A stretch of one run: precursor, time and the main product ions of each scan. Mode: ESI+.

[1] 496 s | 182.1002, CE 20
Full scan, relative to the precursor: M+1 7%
strong (>30%): 69.0337

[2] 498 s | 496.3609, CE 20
strong (>30%): 104.1069 184.0736
medium (5-30%): 185.0764 478.3306
weak (<5%): 105.1107 494.3272

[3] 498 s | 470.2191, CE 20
strong (>30%): 292.1691 468.3090 470.2219

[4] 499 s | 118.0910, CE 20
strong (>30%): 72.0808

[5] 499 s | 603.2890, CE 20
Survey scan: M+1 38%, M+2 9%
strong (>30%): 603.2926
medium (5-30%): 427.2596 428.2609
weak (<5%): 165.0914

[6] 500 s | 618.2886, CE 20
strong (>30%): 441.2758
medium (5-30%): 165.0917 442.2811

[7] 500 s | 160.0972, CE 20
strong (>30%): 102.0542

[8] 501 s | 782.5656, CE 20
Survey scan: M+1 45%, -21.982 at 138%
strong (>30%): 184.0737 782.5681

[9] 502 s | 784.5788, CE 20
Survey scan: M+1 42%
strong (>30%): 184.0738 782.5728 784.5803

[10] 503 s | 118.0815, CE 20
strong (>30%): 72.0806

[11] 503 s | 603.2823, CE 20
strong (>30%): 427.2604 428.2623
medium (5-30%): 165.0901

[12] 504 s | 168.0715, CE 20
strong (>30%): 168.0715

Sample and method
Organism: Homo sapiens
MS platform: Bruker Impact II QqTOF
Preparation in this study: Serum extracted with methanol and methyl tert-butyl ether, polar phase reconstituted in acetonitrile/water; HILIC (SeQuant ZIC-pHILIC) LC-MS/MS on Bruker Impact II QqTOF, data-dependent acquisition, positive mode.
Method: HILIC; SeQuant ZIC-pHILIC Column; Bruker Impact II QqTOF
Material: serum
Clinical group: compensated NAFLD-related cirrhosis
Run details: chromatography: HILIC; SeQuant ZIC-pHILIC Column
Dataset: Cirrhosis-related metabolomics study
Repository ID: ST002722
